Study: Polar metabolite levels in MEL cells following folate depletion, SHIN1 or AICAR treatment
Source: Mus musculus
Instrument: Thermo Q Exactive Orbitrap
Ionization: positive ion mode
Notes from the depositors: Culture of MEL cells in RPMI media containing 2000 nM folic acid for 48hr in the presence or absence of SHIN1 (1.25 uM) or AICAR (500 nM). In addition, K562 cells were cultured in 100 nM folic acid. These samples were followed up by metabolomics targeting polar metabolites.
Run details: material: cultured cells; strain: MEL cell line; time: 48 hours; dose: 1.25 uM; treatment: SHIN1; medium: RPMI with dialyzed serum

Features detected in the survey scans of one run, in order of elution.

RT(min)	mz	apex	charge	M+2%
4.90	103.054	9.4e5	-	-
4.90	149.060	5.3e5	-	-
4.90	114.073	5.1e5	-	-
4.90	554.194	4.4e5	-	-
4.90	486.161	4.3e5	-	-
4.90	410.175	3.4e5	-	-
4.90	199.117	3.1e5	-	-
4.90	513.007	2.8e5	1	-
4.90	782.569	2.6e5	-	-
4.90	310.201	2.3e5	-	-
4.90	313.176	2.2e5	-	-
4.90	630.180	2.0e5	-	-
4.92	396.114	1.6e6	-	-
4.92	347.109	6.8e5	1	-
4.92	229.155	6.7e5	-	-
4.92	287.124	6.3e5	1	-
4.92	178.118	6.3e5	-	-
4.92	512.184	5.2e5	-	-
4.92	124.085	5.1e5	-	-
4.92	420.202	5.1e5	-	-
4.92	174.107	4.2e5	-	-
4.92	282.983	3.8e5	-	-
4.92	227.139	3.8e5	-	-
4.92	453.093	3.4e5	-	-
4.92	414.246	3.4e5	-	-
4.92	230.114	3.4e5	-	-
4.92	348.146	3.0e5	1	-
4.92	90.055	3.0e5	-	-
4.92	167.084	3.0e5	-	-
4.92	544.167	2.7e5	1	-
4.92	511.200	2.5e5	-	-
4.92	126.019	2.2e5	-	-
4.92	416.040	2.0e5	-	-
4.92	261.072	1.9e5	-	-
4.95	165.066	9.2e5	-	-
4.95	493.189	3.9e5	1	-
4.95	249.061	3.7e5	-	-
4.95	156.066	2.1e5	-	-
4.95	197.092	2.1e5	-	-
4.95	404.218	2.0e5	-	-
4.95	423.183	1.9e5	-	-
4.97	496.189	7.3e5	1	-
4.97	176.122	6.6e5	-	-
4.97	274.054	4.0e5	-	-
4.97	129.110	3.3e5	-	-
4.97	176.125	2.5e5	-	-
4.97	120.102	2.4e5	-	-
5.00	144.982	1.3e6	-	-
5.00	223.069	1.3e6	-	-
5.00	104.107	5.7e5	-	-
5.00	146.981	4.9e5	-	-
5.00	203.091	1.9e5	-	-
5.00	745.594	1.8e5	-	-
5.02	343.114	1.6e6	-	-
5.02	186.076	1.4e6	-	-
5.02	290.087	6.4e5	-	-
5.02	141.030	2.6e5	-	-
5.04	222.061	3.8e5	-	-
5.04	264.072	3.0e5	-	-
5.04	345.129	2.4e5	-	-
5.04	808.585	2.0e5	-	-
5.04	278.123	1.9e5	-	-
5.04	136.077	1.9e5	-	-
5.04	785.589	1.8e5	-	-
5.07	262.056	2.3e5	-	-
5.07	719.578	1.9e5	-	-
5.09	253.117	1.3e6	-	-
5.09	204.051	6.6e5	-	-
5.09	177.087	5.1e5	-	-
5.09	269.136	4.6e5	-	-
5.09	143.045	3.2e5	-	-
5.09	266.087	3.2e5	-	-
5.09	146.045	3.2e5	-	-
5.09	245.077	2.5e5	-	-
5.09	344.117	2.5e5	-	-
5.09	325.122	2.1e5	-	-
5.09	294.155	2.1e5	-	-
5.09	184.074	1.8e5	-	-
5.10	401.069	5.9e5	-	-
5.12	241.082	1.5e6	1	-
5.12	206.066	3.2e5	-	-
5.12	178.071	3.2e5	-	-
5.12	150.065	2.4e5	-	-
5.12	216.051	2.4e5	-	-
5.14	204.087	1.3e6	-	-
5.14	238.092	1.0e6	-	-
5.14	324.093	5.8e5	1	-
5.14	394.098	4.1e5	-	-
5.14	246.061	3.9e5	-	-
5.14	234.061	3.1e5	-	-
5.14	160.061	3.0e5	-	-
5.14	202.024	2.9e5	-	-
5.14	250.051	2.7e5	-	-
5.14	468.135	2.6e5	-	-
5.14	273.108	2.5e5	-	-
5.14	208.064	2.0e5	-	-
5.14	735.573	2.0e5	-	-
5.14	261.121	2.6e5	-	-
5.16	222.097	1.1e6	-	-
5.16	264.108	8.1e5	-	-
5.16	270.120	7.2e5	1	-
5.16	346.075	5.0e5	-	-
5.16	189.074	4.5e5	-	-
5.16	340.064	4.4e5	-	-
5.16	240.098	3.4e5	-	-
5.16	329.115	3.1e5	-	-
5.16	276.089	3.0e5	1	-
5.16	236.077	2.2e5	-	-
5.16	266.104	2.2e5	-	-
5.16	386.192	2.0e5	-	-
5.16	119.090	1.8e5	-	-
5.16	259.056	1.8e5	-	-
5.19	118.050	2.6e5	-	-
5.21	252.034	5.6e5	-	-
5.21	416.081	2.0e5	-	-
5.24	103.039	1.4e6	-	-
5.24	85.029	4.8e5	-	-
5.24	279.059	2.9e5	-	-
5.28	137.046	5.1e5	-	-
5.28	310.113	2.9e5	-	-
5.31	149.064	1.5e6	-	-
5.31	112.051	1.4e6	-	-
5.31	150.040	6.8e5	-	-
5.31	116.034	6.3e5	-	-
5.31	228.098	3.0e5	-	-
5.31	203.067	2.7e5	-	-
5.31	169.061	2.5e5	-	-
5.31	252.072	2.4e5	-	-
5.31	233.077	1.9e5	-	-
5.33	113.035	3.5e5	-	-
5.33	294.099	2.0e5	-	-
5.33	375.102	1.8e5	-	-
5.36	319.114	7.0e5	1	-
5.36	279.159	5.6e5	-	-
5.36	205.082	4.8e5	-	-
5.36	161.092	2.4e5	-	-
5.38	86.060	2.6e5	-	-
5.38	197.053	2.1e5	-	-
5.41	189.087	9.3e5	-	-
5.41	155.082	7.5e5	-	-
5.41	276.196	7.1e5	-	-
5.41	142.050	4.1e5	-	-
5.41	244.191	2.7e5	-	-
5.41	137.071	2.3e5	-	-
5.41	214.180	1.9e5	-	-
5.41	322.094	2.1e5	1	-
5.43	112.039	5.6e5	-	-
5.43	242.066	5.3e5	-	-
5.43	175.072	5.0e5	-	-
5.43	304.084	3.0e5	-	-
5.43	270.045	3.0e5	-	-
5.43	257.094	2.3e5	-	-
5.43	112.052	1.9e5	-	-
5.45	132.097	2.6e5	-	-
5.45	306.166	2.2e5	-	-
5.48	232.082	1.4e6	-	-
5.48	113.071	1.4e6	-	-
5.48	221.113	1.3e6	-	-
5.48	83.061	6.2e5	-	-
5.48	234.134	6.0e5	-	-
5.48	272.074	5.9e5	-	-
5.48	217.097	4.3e5	-	-
5.48	132.107	4.2e5	-	-
5.48	244.080	3.4e5	-	-
5.48	336.177	3.4e5	-	-
5.48	368.100	3.3e5	-	-
5.48	206.103	2.7e5	-	-
5.48	323.145	2.3e5	-	-
5.50	132.106	3.0e5	-	-
5.50	132.066	2.8e5	-	-
5.50	459.194	2.7e5	-	-
5.50	91.107	2.1e5	-	-
5.50	510.182	2.0e5	1	-
5.51	469.437	2.2e5	-	-
5.53	257.077	9.0e5	-	-
5.53	346.054	4.0e5	-	-
5.55	452.177	6.4e5	-	-
5.55	449.177	2.8e5	1	-
5.55	243.171	2.8e5	-	-
5.55	310.103	2.4e5	-	-
5.55	221.092	2.1e5	-	-
5.55	133.099	2.0e5	-	-
5.55	467.188	1.9e5	-	-
5.57	159.077	1.1e6	-	-
5.57	223.083	1.9e5	-	-
5.60	187.072	6.5e5	-	-
5.60	230.114	3.6e5	-	-
5.60	132.108	3.6e5	-	-
5.62	132.066	2.9e5	-	-
5.62	139.125	2.6e5	-	-
5.65	259.104	1.7e6	-	-
5.65	289.103	4.7e5	-	-
5.65	378.187	2.1e5	1	-
5.67	146.081	1.8e5	-	-
5.69	115.123	2.2e5	-	-
5.72	408.114	7.1e5	1	-
5.72	275.124	4.5e5	-	-
5.72	211.072	4.2e5	-	-
5.72	76.076	2.6e5	-	-
5.72	189.051	2.4e5	-	-
5.74	128.107	6.3e5	-	-
5.74	146.045	4.0e5	-	-
5.77	185.165	4.2e5	-	-
5.79	199.181	5.2e5	-	-
5.79	197.045	2.8e5	-	-
5.79	274.090	2.6e5	-	-
5.79	172.133	2.3e5	-	-
5.82	204.123	1.5e6	1	-
5.82	233.113	9.8e5	-	-
5.82	103.050	6.4e5	-	-
5.82	182.191	4.8e5	-	-
5.82	214.071	4.4e5	-	-
5.82	203.067	2.6e5	-	-
5.82	292.103	2.3e5	-	-
5.82	808.585	1.9e5	-	-
5.82	202.181	1.9e5	-	-
5.84	112.051	6.1e5	-	-
5.84	158.045	5.4e5	-	-
5.84	130.087	2.3e5	-	-
5.84	170.045	2.1e5	-	-
5.86	113.071	1.0e6	-	-
5.86	221.113	1.0e6	-	-
5.86	234.134	5.0e5	-	-
5.86	155.045	3.2e5	-	-
5.89	234.097	1.1e6	1	-
5.89	187.080	1.9e5	-	-
5.91	195.038	1.4e6	1	-
5.91	127.062	9.0e5	-	-
5.91	334.125	8.1e5	-	-
5.91	190.083	6.9e5	-	-
5.91	168.066	2.7e5	-	-
5.91	334.161	2.2e5	-	-
5.94	211.012	3.0e5	-	-
5.94	184.058	2.6e5	-	-
5.94	336.177	1.9e5	-	-
5.96	311.168	1.1e6	-	-
5.96	84.045	8.0e5	-	-
5.96	168.090	3.7e5	-	-
5.96	164.080	3.6e5	-	-
5.96	367.086	3.2e5	-	-
5.96	276.119	3.1e5	-	-
5.96	106.086	2.5e5	-	-
5.96	127.073	2.1e5	-	-
5.96	370.234	8.5e5	-	-
5.98	87.100	9.0e5	-	-
5.98	139.113	2.7e5	-	-
5.98	300.120	2.2e5	-	-
5.98	195.077	1.9e5	-	-
6.01	305.154	3.7e5	-	-
6.03	137.046	5.4e5	-	-
6.03	245.066	4.5e5	-	-
6.03	134.106	2.6e5	-	-
6.03	138.122	2.4e5	-	-
6.03	371.237	2.1e5	-	-
6.03	91.107	1.9e5	-	-
6.06	308.117	5.3e5	-	-
6.06	377.251	3.6e5	-	-
6.06	133.099	2.0e5	-	-
6.06	251.096	2.0e5	-	-
6.08	394.171	3.1e5	1	-
6.08	227.103	1.9e5	-	-
6.13	263.076	1.6e6	-	-
6.13	176.092	7.8e5	-	-
6.15	277.103	1.2e6	1	-
6.15	256.067	3.5e5	-	-
6.15	261.022	3.1e5	-	-
6.15	132.066	2.4e5	-	-
6.16	321.129	1.8e5	-	-
6.18	282.120	9.5e5	-	-
6.18	113.071	9.5e5	-	-
6.18	280.103	5.5e5	-	-
6.18	393.288	2.2e5	-	-
6.22	157.061	8.6e5	-	-
6.25	292.114	1.5e6	-	-
6.25	219.098	4.6e5	-	-
6.25	161.092	3.1e5	-	-
6.25	102.128	2.8e5	-	-
6.25	118.123	2.6e5	-	-
6.25	377.146	2.6e5	-	-
6.25	227.067	2.3e5	-	-
6.25	178.071	2.0e5	-	-
6.27	281.134	4.2e5	-	-
6.27	322.106	2.8e5	1	-
6.27	328.121	2.7e5	-	-
6.30	207.061	8.1e5	-	-
6.30	90.092	5.5e5	-	-
6.30	152.054	4.5e5	-	-
6.30	104.053	4.0e5	-	-
6.34	138.076	1.7e6	1	-
6.34	184.024	4.7e5	-	-
6.34	123.041	3.3e5	-	-
6.34	331.151	3.2e5	-	-
6.34	183.077	3.0e5	-	-
6.34	74.060	2.5e5	-	-
6.34	142.098	2.3e5	-	-
6.34	184.108	1.9e5	-	-
6.37	210.061	5.7e5	-	-
6.37	158.068	5.7e5	-	-
6.37	159.092	3.7e5	-	-
6.37	72.045	2.5e5	-	-
6.37	207.077	2.3e5	-	-
6.37	249.108	2.3e5	-	-
6.37	154.057	1.9e5	-	-
6.39	253.080	7.9e5	1	-
6.39	155.069	5.9e5	-	-
6.39	90.055	4.6e5	-	-
6.39	109.063	4.1e5	-	-
6.39	358.198	3.4e5	1	-
6.39	307.077	2.1e5	-	-
6.39	113.108	1.8e5	-	-
6.42	213.087	7.6e5	-	-
6.42	169.134	2.3e5	-	-
6.44	377.162	1.8e5	-	-
6.47	221.113	1.3e6	1	-
6.47	113.071	7.4e5	-	-
6.47	466.137	2.4e5	-	-
6.54	131.082	1.3e6	-	-
6.54	119.082	9.4e5	-	-
6.54	143.082	7.2e5	-	-
6.54	168.066	3.2e5	-	-
6.54	445.130	2.0e5	-	-
6.54	325.075	1.9e5	-	-
6.56	138.055	1.2e6	-	-
6.56	144.066	1.1e6	1	-
6.56	217.082	1.1e6	1	-
6.56	171.077	9.4e5	-	-
6.56	126.055	6.3e5	-	-
6.56	230.103	5.5e5	-	-
6.56	325.161	4.1e5	1	-
6.56	308.061	3.2e5	-	-
6.56	343.098	2.5e5	-	-
6.56	248.094	2.3e5	-	-
6.56	263.124	2.3e5	-	-
6.56	348.053	2.2e5	-	-
6.59	129.066	1.3e6	1	-
6.59	112.051	4.4e5	-	-
6.59	230.083	2.2e5	-	-
6.61	326.071	7.6e5	-	-
6.61	260.053	6.8e5	-	-
6.63	123.055	5.5e5	-	-
6.63	166.108	2.0e5	-	-
6.64	282.119	3.8e5	-	-
6.66	246.108	2.0e5	-	-
6.68	158.154	5.1e5	-	-
6.71	209.004	2.3e5	-	-
6.71	412.109	2.1e5	-	-
6.71	214.119	2.0e5	-	-
6.73	246.095	9.7e5	-	-
6.76	199.069	9.8e5	-	-
6.76	114.055	2.9e5	-	-
6.78	232.108	1.3e6	-	-
6.78	152.057	6.9e5	-	-
6.78	191.103	3.4e5	-	-
6.78	282.119	2.2e5	-	-
6.78	186.096	1.9e5	-	-
6.78	221.077	1.9e5	-	-
6.85	194.103	3.5e5	-	-
6.88	174.040	9.3e5	-	-
6.88	201.051	7.7e5	1	-
6.88	205.082	7.4e5	-	-
6.88	164.056	5.8e5	-	-
6.88	153.027	3.9e5	-	-
6.88	180.051	3.9e5	-	-
6.88	227.064	3.7e5	-	-
6.88	200.053	3.4e5	-	-
6.88	337.077	2.3e5	1	-
6.88	209.077	2.0e5	-	-
6.90	186.037	7.1e5	-	-
6.90	131.045	2.3e5	-	-
6.93	199.083	5.5e5	-	-
6.98	234.077	1.1e6	-	-
6.98	330.100	2.0e5	1	-
7.00	214.032	7.4e5	-	-
7.00	125.035	5.8e5	-	-
7.00	308.117	5.4e5	1	-
7.00	129.102	4.8e5	-	-
7.00	367.086	3.7e5	1	-
7.00	276.119	3.4e5	-	-
7.00	128.954	2.6e5	-	-
7.00	202.119	2.0e5	-	-
7.01	292.114	5.4e5	-	-
7.03	211.012	6.7e5	-	-
7.03	190.083	4.3e5	-	-
7.03	240.109	2.4e5	-	-
7.03	345.070	2.3e5	-	-
7.07	136.061	1.1e6	-	-
7.07	118.050	1.1e6	-	-
7.07	158.043	5.3e5	-	-
7.07	290.135	2.0e5	1	-
7.10	77.091	1.3e6	-	-
7.10	240.034	4.7e5	-	-
7.10	260.124	4.0e5	1	-
7.10	271.128	3.3e5	-	-
7.10	206.078	2.0e5	-	-
7.10	296.149	1.9e5	-	-
7.14	124.087	1.5e6	1	-
7.14	168.077	1.2e6	1	-
7.14	158.165	6.6e5	-	-
7.14	232.043	4.9e5	-	-
7.14	132.095	3.6e5	-	-
